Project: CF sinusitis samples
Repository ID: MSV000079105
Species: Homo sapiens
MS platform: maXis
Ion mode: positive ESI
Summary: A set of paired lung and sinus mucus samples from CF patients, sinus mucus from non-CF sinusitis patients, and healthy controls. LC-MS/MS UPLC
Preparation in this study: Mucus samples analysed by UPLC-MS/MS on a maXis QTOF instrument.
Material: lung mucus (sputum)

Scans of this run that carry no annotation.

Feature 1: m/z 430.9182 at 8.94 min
productMz = [90.977, 123.038, 158.965, 226.955, 227.036, 239.777, 278.911, 300.886, 302.219, 306.127, 308.025, 321.944, 424.182, 428.357, 429.313];
abundance = [524, 524, 1000, 812, 123, 246, 549, 402, 344, 238, 279, 131, 164, 123, 271];

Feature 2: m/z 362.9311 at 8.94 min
productMz = [127.153, 158.965, 226.955, 230.061, 231.877, 232.004, 232.065, 278.914, 282.880, 296.921, 297.893, 300.896, 301.884, 320.289, 322.297, 341.243, 360.171, 360.371, 361.164, 361.174];
abundance = [349, 1000, 510, 447, 454, 210, 245, 419, 168, 259, 168, 447, 175, 294, 266, 447, 392, 210, 315, 203];

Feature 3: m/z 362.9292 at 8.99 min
productMz = [95.091, 158.965, 159.121, 173.013, 190.104, 226.955, 230.065, 232.059, 232.987, 250.124, 268.902, 292.266, 293.216, 294.943, 300.890, 305.139, 305.216, 320.289, 344.017, 346.210, 360.205, 361.313];
abundance = [521, 945, 178, 260, 226, 1000, 281, 651, 212, 199, 301, 301, 315, 349, 897, 322, 247, 315, 301, 233, 390, 308];

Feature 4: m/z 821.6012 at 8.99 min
productMz = [122.090, 221.169, 226.957, 242.925, 243.934, 279.170, 346.202, 353.210, 522.261, 522.595, 533.812, 534.792, 615.805, 632.606, 642.162, 660.825, 670.767, 693.433, 754.557, 765.576, 818.632, 821.602];
abundance = [308, 251, 474, 223, 275, 204, 223, 251, 251, 261, 208, 223, 242, 213, 228, 213, 204, 289, 270, 251, 417, 1000];

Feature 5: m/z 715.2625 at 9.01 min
productMz = [197.124, 200.953, 209.074, 226.958, 243.937, 262.263, 283.121, 323.170, 333.025, 341.247, 362.930, 363.313, 374.324, 381.092, 381.302, 390.863, 399.866, 534.838, 549.789, 576.528, 703.606, 715.262];
abundance = [132, 152, 158, 185, 191, 135, 185, 165, 135, 205, 139, 162, 132, 142, 132, 158, 182, 162, 205, 132, 139, 1000];

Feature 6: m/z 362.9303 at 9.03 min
productMz = [158.966, 159.970, 176.975, 222.904, 226.953, 264.278, 300.888, 305.160, 317.205, 346.047, 349.190, 361.165, 361.199, 361.248, 361.275];
abundance = [1000, 205, 300, 300, 355, 220, 265, 170, 175, 55, 140, 170, 180, 195, 150];

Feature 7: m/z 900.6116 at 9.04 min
productMz = [218.929, 226.967, 294.936, 352.907, 405.240, 423.183, 493.289, 534.871, 557.901, 633.212, 643.318, 651.882, 694.765, 742.540, 766.770, 768.585, 795.840, 830.795, 834.706, 835.701, 873.544, 900.606];
abundance = [251, 269, 233, 202, 206, 197, 179, 193, 206, 170, 206, 247, 175, 197, 184, 354, 269, 188, 179, 292, 197, 1000];

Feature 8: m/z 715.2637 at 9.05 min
productMz = [184.075, 226.951, 245.085, 277.175, 299.258, 300.923, 304.889, 310.927, 332.285, 358.142, 362.926, 376.885, 416.893, 577.494, 643.302, 644.161, 645.309, 647.712, 675.331, 675.409, 676.326, 715.263];
abundance = [146, 137, 166, 134, 134, 127, 137, 129, 141, 122, 124, 134, 129, 127, 151, 122, 205, 124, 329, 137, 127, 1000];

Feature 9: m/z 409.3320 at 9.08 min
productMz = [135.008, 147.118, 148.119, 184.079, 184.969, 189.041, 236.139, 264.275, 270.949, 287.039, 310.201, 314.026, 317.155, 324.119, 325.080, 335.219, 344.213, 349.190, 357.660, 362.267, 385.001, 409.333];
abundance = [390, 1000, 309, 441, 382, 323, 368, 323, 323, 265, 375, 427, 272, 390, 331, 287, 257, 265, 463, 375, 397, 235];

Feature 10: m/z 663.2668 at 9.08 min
productMz = [166.092, 184.072, 217.104, 226.955, 276.927, 335.176, 336.189, 461.951, 486.755, 510.191, 532.769, 565.253, 621.320, 622.312, 628.388, 643.308, 644.299, 652.828, 660.270, 660.324, 661.287, 663.258];
abundance = [181, 187, 173, 176, 139, 360, 142, 178, 153, 142, 198, 292, 1000, 564, 161, 295, 227, 153, 303, 164, 235, 255];

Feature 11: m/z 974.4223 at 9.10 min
productMz = [351.163, 352.194, 354.183, 588.392, 643.299, 644.292, 645.308, 647.909, 660.810, 702.869, 726.548, 735.226, 770.837, 835.591, 838.835, 886.705, 896.039, 905.716, 905.926, 971.572, 972.567, 972.636];
abundance = [155, 215, 162, 177, 1000, 427, 396, 204, 174, 166, 208, 189, 302, 155, 170, 215, 189, 181, 158, 328, 238, 151];

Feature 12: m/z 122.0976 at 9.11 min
productMz = [103.052, 106.067, 106.101, 107.075, 108.078, 122.099];
abundance = [491, 1000, 127, 518, 491, 582];

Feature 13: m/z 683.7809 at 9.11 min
productMz = [135.003, 265.253, 273.178, 349.108, 349.283, 415.281, 437.879, 442.849, 457.224, 554.742, 565.252, 566.244, 624.871, 628.184, 643.297, 644.301, 645.299, 646.305, 648.862, 664.288, 667.446, 678.059];
abundance = [35, 30, 32, 32, 32, 33, 35, 36, 34, 32, 33, 39, 34, 32, 1000, 438, 73, 35, 36, 36, 34, 32];

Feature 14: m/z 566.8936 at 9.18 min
productMz = [158.965, 160.966, 200.931, 226.095, 226.119, 226.953, 227.080, 237.137, 267.272, 273.151, 294.936, 311.152, 314.196, 322.869, 323.871, 347.221, 362.937, 384.265, 391.229, 393.295, 485.325, 565.259];
abundance = [274, 120, 251, 146, 122, 1000, 143, 149, 152, 125, 187, 99, 131, 120, 160, 134, 102, 155, 93, 90, 184, 102];

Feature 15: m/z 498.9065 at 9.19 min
productMz = [158.965, 163.077, 181.090, 200.959, 222.088, 226.953, 232.902, 242.184, 255.122, 270.150, 283.128, 285.141, 301.051, 319.268, 322.880, 347.889, 391.875, 439.258, 460.254, 496.574, 497.226, 497.346];
abundance = [1000, 163, 166, 175, 148, 631, 133, 151, 97, 178, 221, 106, 124, 175, 136, 163, 106, 133, 118, 121, 85, 136];

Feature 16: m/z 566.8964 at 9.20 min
productMz = [135.080, 158.965, 223.996, 226.954, 227.095, 227.948, 228.962, 235.143, 245.038, 305.922, 314.199, 325.902, 346.254, 390.832, 390.871, 391.851, 458.859, 498.269, 500.809, 545.886, 564.298, 565.344];
abundance = [144, 620, 201, 1000, 125, 182, 115, 198, 131, 105, 137, 201, 121, 118, 160, 125, 93, 163, 160, 144, 198, 89];

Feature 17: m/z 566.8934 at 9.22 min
productMz = [111.042, 158.965, 159.968, 211.096, 226.954, 228.947, 232.144, 247.925, 262.266, 280.919, 289.157, 294.946, 300.916, 303.189, 360.148, 383.922, 390.860, 393.926, 407.270, 430.869, 476.800, 543.308];
abundance = [192, 703, 207, 196, 1000, 141, 217, 239, 268, 167, 163, 152, 123, 170, 141, 138, 185, 159, 188, 138, 141, 214];

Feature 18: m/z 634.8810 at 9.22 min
productMz = [158.969, 209.115, 226.953, 227.959, 262.160, 277.189, 278.908, 279.234, 294.936, 295.127, 297.110, 297.920, 362.934, 382.897, 386.187, 430.844, 458.876, 498.269, 498.820, 546.295, 570.794, 633.161];
abundance = [265, 131, 1000, 174, 124, 122, 95, 112, 88, 126, 110, 64, 129, 81, 112, 131, 107, 93, 91, 100, 81, 98];

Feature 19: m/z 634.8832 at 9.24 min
productMz = [150.127, 158.967, 206.084, 226.953, 227.957, 229.088, 237.119, 240.132, 253.227, 274.162, 294.947, 301.141, 304.979, 362.932, 363.943, 385.949, 390.867, 402.261, 438.829, 452.821, 540.797, 632.466];
abundance = [127, 243, 150, 1000, 153, 127, 169, 124, 181, 158, 147, 167, 138, 150, 169, 133, 121, 164, 186, 124, 136, 144];

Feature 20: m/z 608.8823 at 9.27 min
productMz = [129.985, 135.002, 188.106, 200.953, 201.962, 223.091, 223.954, 226.953, 243.940, 248.942, 265.969, 268.943, 270.975, 294.126, 336.935, 348.060, 360.863, 430.923, 443.863, 445.256, 586.669, 606.436];
abundance = [209, 316, 126, 1000, 150, 163, 120, 285, 160, 117, 135, 123, 141, 126, 132, 123, 120, 117, 120, 138, 141, 181];

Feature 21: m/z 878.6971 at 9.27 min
productMz = [129.994, 184.072, 226.950, 270.985, 313.166, 336.926, 398.903, 404.932, 437.171, 540.887, 560.782, 621.488, 664.791, 722.022, 741.727, 762.758, 765.927, 791.489, 818.611, 819.626, 876.679, 878.696];
abundance = [406, 812, 1000, 445, 578, 484, 406, 562, 492, 414, 570, 422, 570, 492, 453, 492, 453, 508, 617, 594, 633, 734];

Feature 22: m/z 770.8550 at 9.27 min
productMz = [104.110, 150.121, 158.965, 179.073, 184.075, 211.088, 226.954, 227.179, 256.083, 264.271, 274.089, 294.936, 362.931, 413.269, 414.278, 430.920, 531.800, 563.533, 642.839, 648.213, 709.523, 768.488];
abundance = [179, 219, 156, 166, 651, 159, 854, 169, 159, 355, 179, 372, 1000, 173, 169, 462, 233, 199, 166, 169, 236, 296];

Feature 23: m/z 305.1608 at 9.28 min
productMz = [91.053, 153.128, 213.250, 288.170, 301.172, 305.159];
abundance = [481, 454, 463, 639, 380, 1000];

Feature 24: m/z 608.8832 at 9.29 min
productMz = [129.997, 136.007, 158.966, 162.947, 200.955, 226.953, 233.118, 250.124, 255.144, 270.975, 323.263, 333.171, 336.934, 337.921, 379.261, 382.866, 384.824, 404.908, 442.861, 525.239, 605.434, 606.448];
abundance = [327, 296, 442, 296, 1000, 518, 281, 307, 302, 502, 266, 261, 367, 281, 382, 276, 281, 276, 261, 317, 271, 276];

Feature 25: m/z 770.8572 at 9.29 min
productMz = [106.949, 135.004, 184.074, 185.076, 226.950, 353.326, 362.931, 430.913, 431.915, 437.858, 457.062, 499.910, 505.877, 615.376, 636.562, 636.803, 638.612, 666.475, 707.814, 710.537, 736.419, 767.376];
abundance = [206, 258, 1000, 214, 492, 254, 718, 444, 190, 206, 266, 198, 258, 202, 234, 230, 218, 238, 218, 238, 226, 222];

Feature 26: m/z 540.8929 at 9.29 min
productMz = [123.046, 129.992, 132.991, 135.002, 184.072, 200.955, 201.962, 226.955, 254.296, 267.126, 268.938, 269.150, 282.318, 291.161, 360.900, 363.226, 402.864, 411.244, 488.843, 499.790, 505.358, 537.613];
abundance = [220, 204, 239, 251, 165, 1000, 180, 224, 149, 227, 173, 247, 165, 153, 200, 157, 169, 255, 208, 278, 180, 169];

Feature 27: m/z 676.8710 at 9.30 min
productMz = [158.965, 174.141, 191.077, 200.952, 202.959, 226.957, 227.033, 265.963, 268.947, 294.943, 298.082, 336.931, 347.218, 349.190, 351.887, 402.900, 404.920, 408.790, 501.825, 609.249, 672.846, 673.930];
abundance = [235, 352, 246, 1000, 246, 670, 240, 335, 346, 352, 235, 251, 229, 246, 285, 218, 520, 291, 246, 262, 257, 330];

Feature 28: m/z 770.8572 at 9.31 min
productMz = [127.149, 158.965, 184.074, 184.104, 200.959, 218.923, 226.953, 227.963, 310.931, 321.134, 362.927, 366.148, 381.295, 430.916, 480.846, 523.581, 538.762, 598.281, 628.533, 696.455, 710.547, 738.451];
abundance = [186, 388, 852, 232, 224, 198, 1000, 384, 224, 236, 494, 266, 213, 471, 205, 190, 240, 205, 202, 224, 270, 202];

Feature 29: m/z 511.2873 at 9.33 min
productMz = [142.940, 162.944, 207.108, 226.946, 241.924, 254.289, 258.272, 259.277, 265.966, 282.315, 283.332, 286.301, 318.113, 372.267, 402.840, 452.843, 478.270, 490.534, 492.552, 493.558, 498.829, 508.661];
abundance = [1000, 140, 222, 149, 136, 130, 184, 175, 117, 146, 149, 156, 187, 197, 108, 203, 152, 159, 165, 111, 181, 133];

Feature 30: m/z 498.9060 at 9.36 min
productMz = [101.024, 158.965, 159.031, 226.953, 230.934, 235.119, 239.090, 293.983, 301.884, 339.899, 349.126, 398.244];
abundance = [184, 1000, 49, 486, 118, 139, 118, 156, 174, 38, 149, 198];

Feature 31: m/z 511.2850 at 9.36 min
productMz = [128.953, 129.981, 142.938, 145.099, 194.934, 200.959, 226.949, 238.915, 240.922, 249.089, 258.893, 262.901, 307.264, 347.937, 349.167, 356.848, 383.708, 390.855, 409.828, 509.244, 509.379, 509.581];
abundance = [406, 443, 1000, 383, 323, 383, 308, 474, 293, 421, 361, 353, 436, 308, 361, 406, 346, 406, 338, 308, 331, 368];

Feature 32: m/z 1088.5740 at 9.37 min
productMz = [227.960, 294.939, 345.015, 362.926, 608.925, 812.874, 833.188, 850.836, 868.282, 884.624, 885.616, 892.213, 906.580, 906.621, 906.663, 907.601, 952.600, 953.603, 953.649, 965.283, 968.687, 1015.623];
abundance = [256, 280, 238, 274, 244, 345, 280, 327, 333, 661, 1000, 274, 440, 256, 250, 238, 726, 244, 244, 315, 375, 393];

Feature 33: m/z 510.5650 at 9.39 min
productMz = [150.129, 152.074, 254.275, 255.290, 268.272, 294.215, 296.328, 308.898, 324.187, 332.183, 383.166, 387.260, 441.221, 491.822, 492.549, 493.554, 507.284, 507.333, 507.804, 508.331, 508.561, 510.568];
abundance = [250, 303, 351, 179, 292, 268, 274, 280, 268, 375, 125, 214, 179, 113, 196, 173, 173, 226, 137, 327, 161, 1000];

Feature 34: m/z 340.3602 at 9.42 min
productMz = [144.135, 185.070, 209.083, 296.301, 313.181, 338.159, 340.359];
abundance = [396, 351, 315, 441, 585, 360, 1000];

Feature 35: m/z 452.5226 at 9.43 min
productMz = [158.998, 184.207, 197.012, 236.005, 237.012, 244.892, 247.093, 256.299, 261.030, 264.273, 284.342, 300.875, 301.151, 322.866, 339.246, 392.206, 404.864, 414.276, 425.195, 437.500, 442.296, 452.522];
abundance = [185, 177, 151, 231, 151, 202, 198, 281, 168, 198, 172, 134, 219, 206, 177, 227, 139, 231, 143, 139, 248, 1000];

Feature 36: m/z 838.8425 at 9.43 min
productMz = [226.953, 242.943, 324.900, 362.936, 382.333, 430.917, 431.923, 432.995, 498.911, 518.846, 542.807, 548.437, 560.890, 566.115, 638.803, 677.334, 700.294, 708.773, 768.514, 768.549, 771.268, 836.685];
abundance = [431, 141, 180, 177, 254, 1000, 199, 154, 174, 135, 138, 141, 174, 154, 148, 222, 148, 135, 148, 158, 132, 145];

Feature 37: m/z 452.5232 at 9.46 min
productMz = [114.091, 127.142, 130.976, 173.079, 179.991, 199.219, 228.270, 232.095, 232.927, 252.136, 254.026, 256.302, 270.320, 271.325, 300.896, 301.141, 301.894, 335.190, 358.877, 375.210, 436.219, 452.524];
abundance = [117, 102, 179, 145, 128, 79, 94, 115, 125, 123, 134, 104, 87, 111, 98, 104, 138, 128, 125, 94, 113, 1000];

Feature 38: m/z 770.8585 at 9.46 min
productMz = [158.968, 184.077, 226.953, 246.146, 362.927, 363.924, 383.895, 413.278, 416.869, 427.184, 458.864, 482.829, 498.900, 546.300, 564.549, 589.802, 638.791, 640.781, 660.769, 729.493, 768.597, 769.301];
abundance = [132, 1000, 517, 132, 309, 129, 170, 137, 124, 124, 124, 147, 182, 165, 122, 147, 129, 124, 134, 142, 263, 149];

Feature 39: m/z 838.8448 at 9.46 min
productMz = [158.965, 184.075, 202.984, 226.954, 294.947, 295.941, 328.782, 362.925, 430.919, 498.898, 516.813, 572.812, 634.740, 688.213, 705.011, 708.677, 726.403, 736.365, 769.511, 776.805, 790.829, 792.593];
abundance = [200, 225, 225, 1000, 225, 371, 246, 438, 371, 517, 217, 225, 225, 213, 221, 283, 283, 250, 296, 208, 238, 204];

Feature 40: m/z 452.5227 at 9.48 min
productMz = [122.947, 148.929, 194.087, 214.251, 222.919, 226.251, 242.283, 272.297, 301.144, 303.230, 304.820, 320.061, 331.248, 362.176, 385.159, 390.285, 391.269, 430.857, 436.293, 448.870, 450.816, 452.522];
abundance = [77, 62, 76, 114, 79, 69, 115, 74, 71, 72, 77, 86, 64, 71, 71, 88, 108, 52, 41, 46, 33, 1000];

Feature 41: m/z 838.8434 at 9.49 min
productMz = [158.969, 184.073, 200.953, 226.953, 362.931, 364.938, 401.304, 430.917, 431.928, 432.925, 494.341, 498.900, 522.802, 570.870, 632.276, 699.510, 723.750, 725.598, 738.781, 785.744, 792.766, 836.547];
abundance = [300, 474, 342, 542, 626, 253, 321, 1000, 358, 258, 258, 295, 332, 253, 474, 311, 284, 263, 263, 295, 247, 311];

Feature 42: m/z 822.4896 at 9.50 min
productMz = [141.062, 184.072, 211.096, 226.951, 243.940, 265.963, 301.224, 315.304, 406.917, 502.874, 506.880, 528.808, 534.852, 603.540, 612.880, 620.531, 646.765, 681.759, 706.734, 712.779, 721.257, 822.486];
abundance = [294, 491, 248, 920, 266, 276, 262, 243, 271, 290, 238, 276, 271, 280, 248, 271, 234, 280, 280, 327, 304, 1000];

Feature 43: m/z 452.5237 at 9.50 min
productMz = [135.002, 142.978, 163.942, 178.100, 193.007, 214.248, 219.132, 228.273, 230.932, 242.286, 276.239, 299.062, 300.889, 364.862, 371.185, 387.334, 392.313, 395.781, 408.472, 413.212, 447.249, 452.524];
abundance = [74, 62, 81, 52, 81, 55, 76, 62, 68, 78, 70, 52, 58, 58, 80, 40, 53, 19, 61, 84, 47, 1000];

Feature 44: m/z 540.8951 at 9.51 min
productMz = [129.990, 132.968, 135.004, 158.966, 168.037, 194.054, 200.954, 226.950, 251.129, 292.902, 300.902, 305.139, 335.084, 336.945, 341.166, 348.903, 364.843, 449.279, 538.581, 539.132, 539.271, 539.368];
abundance = [143, 175, 354, 182, 179, 139, 1000, 164, 146, 200, 157, 196, 146, 161, 157, 150, 157, 168, 286, 171, 143, 218];

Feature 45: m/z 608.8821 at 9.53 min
productMz = [129.987, 135.004, 148.827, 158.965, 197.073, 200.953, 201.955, 226.950, 265.967, 268.934, 270.281, 270.991, 305.209, 326.347, 336.929, 339.056, 355.267, 375.931, 429.870, 541.764, 606.703, 606.894];
abundance = [143, 125, 131, 155, 161, 1000, 134, 256, 199, 185, 140, 199, 140, 152, 250, 128, 170, 128, 131, 128, 155, 211];

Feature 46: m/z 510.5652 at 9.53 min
productMz = [150.130, 179.071, 200.949, 200.970, 216.928, 226.953, 238.943, 239.965, 240.923, 241.107, 249.162, 255.287, 286.313, 307.051, 352.847, 393.220, 470.304, 492.546, 493.570, 507.315, 508.337, 510.563];
abundance = [623, 348, 406, 435, 413, 457, 362, 377, 370, 348, 333, 333, 398, 427, 486, 319, 384, 377, 515, 348, 370, 1000];

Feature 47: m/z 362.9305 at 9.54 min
productMz = [91.977, 158.964, 212.058, 213.061, 226.956, 230.056, 232.065, 235.140, 240.064, 254.074, 268.298, 279.906, 284.297, 294.126, 307.232];
abundance = [289, 1000, 342, 336, 396, 450, 282, 195, 268, 369, 248, 416, 443, 262, 228];

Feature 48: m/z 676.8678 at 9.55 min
productMz = [158.962, 161.128, 184.075, 200.953, 226.971, 229.142, 265.136, 265.964, 282.205, 294.939, 310.931, 336.935, 346.843, 376.954, 382.306, 404.918, 421.375, 459.341, 510.323, 544.821, 568.310, 600.908];
abundance = [230, 225, 1000, 702, 377, 366, 220, 304, 309, 251, 220, 220, 251, 272, 215, 288, 246, 225, 278, 304, 251, 241];

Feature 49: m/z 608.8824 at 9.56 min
productMz = [117.091, 128.955, 135.001, 158.967, 173.084, 186.124, 198.964, 200.954, 227.957, 242.949, 249.165, 268.974, 302.243, 309.248, 336.938, 337.932, 378.912, 430.931, 446.853, 561.055, 586.043, 605.448];
abundance = [209, 248, 206, 180, 154, 180, 144, 1000, 212, 157, 157, 167, 150, 144, 301, 144, 160, 160, 167, 163, 154, 170];

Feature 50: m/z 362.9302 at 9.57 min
productMz = [90.973, 140.963, 156.992, 158.965, 161.030, 283.872, 284.295, 301.889, 303.133, 304.129, 344.239];
abundance = [320, 312, 391, 1000, 188, 547, 266, 430, 484, 492, 258];

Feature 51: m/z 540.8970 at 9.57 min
productMz = [158.969, 184.983, 200.026, 200.955, 216.945, 226.955, 237.107, 246.911, 253.136, 265.126, 269.117, 314.926, 335.904, 337.233, 339.092, 408.854, 414.272, 427.204, 439.250, 502.503, 538.606, 538.808];
abundance = [230, 201, 172, 1000, 142, 201, 157, 164, 161, 179, 164, 157, 161, 164, 161, 204, 168, 146, 182, 175, 161, 153];

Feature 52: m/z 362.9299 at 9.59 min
productMz = [51.001, 90.975, 108.080, 148.112, 158.965, 159.101, 159.968, 212.055, 226.949, 227.182, 227.852, 230.050, 231.835, 235.140, 284.295, 292.157, 300.892, 301.887, 305.118, 361.233, 361.264];
abundance = [37, 298, 106, 354, 1000, 99, 453, 286, 248, 106, 87, 397, 155, 310, 192, 186, 385, 379, 124, 335, 341];

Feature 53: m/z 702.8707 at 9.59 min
productMz = [158.966, 174.940, 184.075, 226.953, 277.146, 336.945, 347.231, 362.934, 365.920, 366.899, 415.902, 419.339, 430.916, 437.192, 471.820, 472.914, 499.803, 524.829, 575.458, 621.240, 680.648, 680.788];
abundance = [366, 115, 469, 1000, 88, 115, 85, 402, 90, 101, 85, 86, 141, 133, 96, 117, 83, 88, 83, 101, 86, 103];

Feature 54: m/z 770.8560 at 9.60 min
productMz = [107.969, 155.179, 184.074, 186.078, 200.956, 226.956, 232.936, 264.271, 291.229, 292.160, 293.144, 329.249, 336.375, 362.931, 363.931, 413.264, 430.920, 431.931, 543.109, 569.245, 660.774, 709.538];
abundance = [148, 173, 651, 198, 214, 1000, 154, 192, 189, 154, 192, 173, 151, 692, 179, 226, 409, 186, 164, 167, 192, 255];

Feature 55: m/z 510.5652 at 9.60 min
productMz = [113.130, 129.992, 140.951, 202.081, 211.959, 240.925, 262.905, 265.181, 286.316, 291.093, 298.921, 311.355, 324.366, 328.854, 335.124, 373.162, 453.249, 492.537, 493.554, 498.856, 507.463, 510.570];
abundance = [238, 225, 176, 184, 229, 168, 180, 283, 242, 197, 283, 225, 209, 209, 217, 193, 225, 209, 180, 172, 176, 1000];

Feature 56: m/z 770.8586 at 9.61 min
productMz = [106.072, 158.969, 184.072, 227.966, 294.944, 340.303, 362.931, 363.237, 413.269, 430.919, 498.910, 503.503, 566.873, 566.919, 567.945, 594.825, 634.872, 660.786, 661.864, 697.559, 703.210, 768.600];
abundance = [206, 255, 202, 210, 444, 271, 1000, 259, 288, 910, 897, 226, 230, 259, 206, 230, 218, 218, 206, 292, 251, 568];

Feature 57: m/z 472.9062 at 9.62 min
productMz = [116.053, 134.997, 141.988, 142.962, 173.121, 200.954, 256.124, 268.135, 300.892, 322.873, 431.195, 432.366, 471.068, 471.314, 471.348];
abundance = [372, 301, 416, 451, 354, 1000, 142, 460, 451, 336, 265, 345, 150, 283, 301];

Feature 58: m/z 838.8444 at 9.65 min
productMz = [135.002, 158.969, 226.954, 240.916, 294.948, 329.241, 356.220, 361.199, 362.929, 363.180, 419.363, 430.918, 434.910, 498.913, 505.407, 529.980, 627.426, 649.775, 744.776, 750.762, 768.601, 769.688];
abundance = [229, 285, 455, 191, 236, 247, 156, 163, 639, 153, 174, 1000, 163, 264, 170, 142, 174, 156, 181, 146, 170, 170];

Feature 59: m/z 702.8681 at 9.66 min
productMz = [95.087, 158.966, 176.970, 184.076, 200.956, 226.953, 294.938, 296.945, 362.925, 363.927, 373.216, 406.953, 430.941, 438.304, 525.513, 527.820, 550.830, 614.961, 643.520, 663.281, 699.968, 700.289];
abundance = [75, 262, 61, 292, 61, 1000, 350, 63, 404, 68, 67, 72, 75, 63, 63, 73, 67, 66, 62, 63, 66, 67];

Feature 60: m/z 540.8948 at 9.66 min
productMz = [122.951, 135.010, 158.965, 191.099, 200.954, 227.966, 241.033, 270.962, 299.062, 299.148, 309.168, 327.142, 332.880, 368.272, 386.191, 409.200, 475.254, 490.186, 490.816, 497.270, 523.207, 537.599];
abundance = [127, 181, 284, 132, 1000, 137, 114, 132, 127, 109, 145, 155, 109, 119, 176, 103, 132, 142, 145, 119, 119, 155];

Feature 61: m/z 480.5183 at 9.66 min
productMz = [128.959, 135.004, 140.965, 158.965, 194.978, 206.965, 208.965, 230.234, 246.068, 256.277, 264.275, 268.295, 277.915, 296.949, 331.882, 365.189, 401.842, 420.848, 449.263, 471.833, 477.539, 480.520];
abundance = [90, 94, 129, 102, 90, 98, 108, 121, 137, 98, 100, 106, 96, 117, 119, 108, 137, 127, 90, 98, 117, 1000];

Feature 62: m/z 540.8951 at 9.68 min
productMz = [129.992, 130.985, 135.037, 173.039, 177.092, 181.087, 200.953, 201.957, 206.763, 226.955, 308.993, 331.889, 353.274, 359.122, 366.903, 398.867, 466.853, 502.510, 516.862, 537.590, 538.804, 539.344];
abundance = [183, 114, 144, 114, 133, 156, 1000, 131, 117, 192, 111, 119, 150, 128, 175, 169, 169, 217, 131, 122, 119, 181];

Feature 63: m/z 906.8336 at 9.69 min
productMz = [216.919, 226.952, 362.937, 369.293, 401.950, 430.915, 431.357, 431.915, 498.906, 505.170, 564.885, 566.886, 570.889, 638.295, 666.357, 675.424, 693.826, 698.531, 733.247, 741.239, 769.561, 837.681];
abundance = [251, 274, 618, 197, 174, 1000, 189, 378, 321, 166, 235, 467, 166, 189, 220, 189, 201, 251, 170, 201, 178, 182];
